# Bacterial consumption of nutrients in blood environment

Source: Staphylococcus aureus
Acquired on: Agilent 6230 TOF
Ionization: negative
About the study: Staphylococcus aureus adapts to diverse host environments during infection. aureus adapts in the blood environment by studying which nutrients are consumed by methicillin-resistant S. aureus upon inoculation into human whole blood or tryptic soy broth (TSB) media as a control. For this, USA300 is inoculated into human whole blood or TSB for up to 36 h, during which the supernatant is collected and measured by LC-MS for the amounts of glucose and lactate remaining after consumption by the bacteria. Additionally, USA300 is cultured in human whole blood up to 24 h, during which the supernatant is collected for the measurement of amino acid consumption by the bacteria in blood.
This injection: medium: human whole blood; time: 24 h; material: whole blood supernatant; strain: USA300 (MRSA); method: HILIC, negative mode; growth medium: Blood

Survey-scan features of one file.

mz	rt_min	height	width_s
356.154	1.36	3.5e4	4
173.008	1.38	1.2e6	7
266.739	1.38	1.6e5	5
268.737	1.38	1.5e5	5
129.024	1.38	1.0e5	8
958.973	1.38	9.6e4	37
329.150	1.38	8.5e4	3
207.012	1.38	7.8e4	7
188.983	1.38	7.5e4	6
92.927	1.38	5.9e4	13
264.740	1.38	5.6e4	5
70.946	1.38	4.8e4	7
94.924	1.38	4.5e4	13
72.943	1.38	3.6e4	6
193.814	1.38	3.5e4	8
114.991	1.38	3.4e4	20
287.994	1.40	9.5e4	4
479.116	1.40	9.3e4	5
222.788	1.40	7.9e4	7
224.786	1.40	5.4e4	7
238.981	1.40	5.3e4	9
375.120	1.40	4.8e4	4
270.736	1.40	4.5e4	5
212.020	1.40	3.9e4	14
454.121	1.40	3.6e4	4
607.264	1.40	3.5e4	4
134.943	1.41	6.6e5	11
168.980	1.41	1.2e5	14
214.781	1.41	8.5e4	4
218.776	1.41	4.4e4	5
308.993	1.41	3.6e4	7
216.779	1.43	7.5e4	4
170.832	1.45	2.5e6	5
168.835	1.45	1.6e6	5
174.827	1.45	9.8e5	4
232.832	1.45	3.1e5	5
176.826	1.45	2.8e5	4
230.834	1.45	2.6e5	5
330.809	1.45	2.2e5	4
328.812	1.45	1.7e5	4
332.807	1.45	1.6e5	4
173.830	1.45	1.4e5	5
292.834	1.45	9.4e4	4
294.830	1.45	9.1e4	4
236.827	1.45	8.6e4	5
400.863	1.45	6.9e4	4
390.813	1.45	6.7e4	4
392.810	1.45	6.6e4	4
334.805	1.45	6.3e4	4
296.828	1.45	5.8e4	4
398.864	1.45	5.4e4	4
402.859	1.45	4.9e4	4
175.828	1.45	4.7e4	4
394.809	1.45	4.2e4	4
355.053	1.46	8.5e4	10
341.037	1.46	6.6e4	10
298.023	1.46	5.7e4	7
243.059	1.46	5.1e4	17
396.002	1.46	4.8e4	7
132.946	1.48	1.8e6	9
96.969	1.48	1.4e6	24
210.913	1.48	1.4e5	15
277.031	1.48	8.0e4	11
154.928	1.48	6.0e4	9
322.001	1.48	3.5e4	6
112.936	1.50	2.9e5	5
202.997	1.50	1.5e5	8
165.052	1.50	6.8e4	4
131.069	1.50	5.4e4	5
263.023	1.50	5.3e4	9
482.934	1.50	4.0e4	10
384.950	1.50	3.6e4	6
263.993	1.51	2.7e6	4
166.016	1.51	1.8e6	4
254.069	1.51	1.2e6	4
352.046	1.51	1.0e6	4
334.044	1.51	3.9e5	4
222.967	1.51	3.3e5	4
335.047	1.51	3.1e5	6
346.080	1.51	2.6e5	3
124.989	1.51	2.2e5	4
422.097	1.51	2.1e5	4
278.010	1.51	1.4e5	3
192.956	1.51	9.9e4	4
358.045	1.51	9.8e4	4
180.032	1.51	9.6e4	4
1087.019	1.51	7.2e4	4
175.059	1.51	6.4e4	4
273.035	1.51	6.3e4	5
389.993	1.51	6.0e4	4
94.980	1.51	5.4e4	4
225.000	1.51	4.6e4	6
249.977	1.51	4.0e4	4
376.056	1.51	3.7e4	4
433.024	1.53	1.9e5	6
580.909	1.53	1.8e5	9
200.980	1.53	7.7e4	8
152.994	1.53	5.8e4	20
103.003	1.53	5.2e4	7
117.054	1.53	4.5e4	6
